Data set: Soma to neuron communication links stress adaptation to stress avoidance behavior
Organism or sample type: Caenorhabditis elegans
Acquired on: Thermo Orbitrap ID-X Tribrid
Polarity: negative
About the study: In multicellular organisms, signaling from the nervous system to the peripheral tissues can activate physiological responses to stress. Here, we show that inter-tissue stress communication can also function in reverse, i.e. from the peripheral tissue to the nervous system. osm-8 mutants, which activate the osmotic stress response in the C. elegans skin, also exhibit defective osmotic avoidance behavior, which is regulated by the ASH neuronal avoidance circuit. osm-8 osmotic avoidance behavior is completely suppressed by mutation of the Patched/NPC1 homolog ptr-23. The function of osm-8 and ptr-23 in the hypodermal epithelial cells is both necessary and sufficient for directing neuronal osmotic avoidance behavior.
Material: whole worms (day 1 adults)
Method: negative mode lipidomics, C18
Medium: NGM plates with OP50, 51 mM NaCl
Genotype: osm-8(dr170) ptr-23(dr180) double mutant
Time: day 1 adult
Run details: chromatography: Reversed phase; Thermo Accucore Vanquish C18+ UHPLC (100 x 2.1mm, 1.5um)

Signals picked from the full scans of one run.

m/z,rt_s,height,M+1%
559.2757,950,5.4e4,-
425.2905,950,5.4e4,-
491.2130,950,4.9e4,-
513.2704,950,4.5e4,-
796.5463,951,1.6e5,-
702.5162,951,1.5e5,-
371.2800,951,8.8e4,-
1498.1207,951,7.5e4,-
387.2749,951,6.0e4,-
409.4048,951,6.0e4,-
469.3168,951,5.9e4,-
447.1868,951,5.3e4,-
385.2956,951,5.1e4,-
483.3687,951,4.4e4,-
782.5699,953,2.7e5,-
834.5626,953,2.0e5,54
537.4886,953,7.3e4,-
281.1029,953,4.9e4,-
557.2964,953,4.6e4,-
587.3071,954,5.5e4,-
409.3320,954,5.3e4,-
1487.1888,954,4.9e4,-
858.6214,954,4.8e4,-
549.2550,954,4.7e4,-
485.3117,954,4.0e4,-
689.5672,956,1.7e5,63
954.6403,956,1.6e5,-
849.6694,956,1.3e5,-
748.6089,956,8.6e4,-
662.5495,956,8.2e4,-
270.2155,956,6.7e4,-
441.2491,956,6.2e4,-
663.5530,956,6.1e4,-
391.2334,956,5.5e4,-
397.2956,956,5.2e4,-
404.2005,956,4.9e4,-
411.2020,956,4.9e4,-
367.1759,956,4.6e4,-
325.2747,956,4.3e4,-
257.2121,956,4.0e4,-
767.5782,956,3.9e4,-
817.6427,957,1.1e5,-
772.6313,957,9.1e4,-
431.2647,957,5.8e4,-
353.1602,957,5.5e4,-
445.2803,957,5.4e4,-
573.3277,957,5.0e4,-
545.3327,957,4.8e4,-
432.9533,957,4.7e4,-
802.5958,959,1.5e5,-
757.6185,959,8.5e4,-
807.6146,959,8.0e4,-
416.0216,959,5.1e4,-
777.5854,961,2.7e5,-
886.6529,961,8.0e4,-
794.5696,962,3.5e5,55
941.7059,962,1.3e5,-
337.2362,962,5.2e4,-
893.6952,964,3.4e5,58
680.5831,964,2.5e5,-
465.2338,964,7.0e4,-
477.1973,964,5.6e4,-
344.1793,964,4.1e4,-
459.1869,965,5.4e4,-
416.2368,965,5.4e4,-
551.3070,965,5.0e4,-
437.2389,965,5.0e4,-
507.3539,965,4.6e4,-
830.6271,967,3.4e5,48
944.6119,967,3.3e5,62
930.6880,967,2.0e5,-
943.6708,967,1.8e5,54
625.5226,967,1.5e5,-
798.5624,967,1.3e5,-
789.6246,967,1.3e5,-
835.6311,967,9.4e4,-
680.5103,967,7.6e4,-
395.1919,967,7.5e4,-
714.5952,967,6.7e4,-
545.2601,967,6.1e4,-
507.2809,967,5.4e4,-
453.2338,967,4.4e4,-
922.6525,968,1.4e5,60
814.5949,968,9.6e4,-
585.3284,968,9.0e4,-
459.2960,968,6.2e4,-
505.2287,968,5.6e4,-
864.6429,968,5.4e4,-
448.2265,968,5.3e4,-
258.1062,968,4.1e4,-
796.5465,970,2.7e5,45
639.5201,970,2.3e5,50
813.6450,970,2.2e5,50
493.2288,970,7.8e4,-
563.2707,970,4.8e4,-
457.3169,970,4.7e4,-
437.2025,970,4.1e4,-
455.3012,970,3.9e4,-
727.5522,971,1.9e5,-
537.4885,971,1.8e5,-
837.5812,971,7.3e4,-
687.5196,973,1.7e5,42
626.5724,973,6.5e4,-
499.2910,973,5.3e4,-
481.2287,973,4.4e4,-
357.2643,973,4.3e4,-
782.5697,974,2.2e5,47
763.5511,974,2.1e5,44
677.4911,974,2.1e5,46
898.6529,974,1.3e5,65
334.1587,974,5.9e4,-
305.1240,974,4.4e4,-
295.1549,974,3.9e4,-
852.5722,976,2.0e5,53
365.2669,976,1.2e5,-
822.5624,976,1.1e5,46
957.7007,976,9.0e4,-
337.2359,976,5.2e4,-
816.6553,977,2.5e5,-
949.6843,977,8.5e4,71
466.3101,977,4.6e4,-
369.2279,977,4.4e4,-
975.6982,979,1.4e5,63
943.7219,979,8.6e4,-
654.4948,979,8.0e4,-
309.2798,979,4.4e4,-
766.5746,980,2.0e5,50
645.5577,980,1.3e5,-
805.5705,980,8.8e4,-
587.3072,980,4.9e4,-
474.2856,980,4.9e4,-
411.2020,980,4.8e4,-
281.1030,980,4.4e4,-
491.4079,982,3.3e5,26
1486.1583,982,2.4e5,98
695.5824,982,1.6e5,-
708.5796,982,6.9e4,-
531.2442,982,5.6e4,-
404.2004,982,5.5e4,-
589.2865,982,5.0e4,-
479.2495,982,4.8e4,-
395.3163,982,4.7e4,-
301.0928,982,4.7e4,-
427.3426,982,4.3e4,-
513.2703,982,4.2e4,-
1460.1427,983,2.8e5,68
808.5851,983,2.5e5,60
537.3465,983,7.2e4,-
358.1949,983,5.5e4,-
376.1692,983,5.2e4,-
314.0098,983,4.7e4,-
302.1689,983,4.3e4,-
325.2746,983,4.1e4,-
842.6389,985,2.7e5,56
759.6012,985,2.0e5,57
1434.1270,985,1.7e5,100
295.1186,985,6.1e4,-
281.1757,985,4.2e4,-
267.1600,985,4.1e4,-
416.2368,985,3.9e4,-
700.6089,986,1.6e5,-
845.6739,986,1.3e5,-
942.6400,986,1.1e5,50
844.6062,986,6.8e4,-
290.1325,986,4.6e4,-
727.6089,988,3.5e5,-
585.5098,988,1.8e5,-
981.7112,988,1.2e5,-
690.5388,988,7.8e4,-
784.5847,989,5.4e4,-
744.5595,989,4.5e4,-
828.6558,991,3.3e5,46
1472.1423,991,7.9e4,-
551.2706,991,4.7e4,-
641.5471,992,1.6e5,-
705.5599,992,1.1e5,-
1484.1423,992,8.1e4,-
591.3019,992,5.8e4,-
425.2905,992,5.2e4,-
369.2827,992,4.1e4,-
754.6189,994,2.8e5,42
702.5431,994,2.6e5,-
654.5677,994,2.0e5,-
750.5862,994,1.8e5,-
791.5544,994,1.6e5,64
700.5711,994,1.0e5,-
905.5200,994,9.1e4,-
455.2283,994,8.2e4,-
411.3111,994,7.0e4,-
462.2424,994,6.0e4,-
432.9532,994,5.9e4,-
393.1762,994,5.6e4,-
477.3066,994,4.6e4,-
1480.1085,996,2.4e5,95
309.1706,996,8.0e4,-
340.2936,996,7.0e4,-
443.3010,996,6.0e4,-
254.2205,996,5.5e4,-
385.2956,996,5.5e4,-
435.1869,996,5.4e4,-
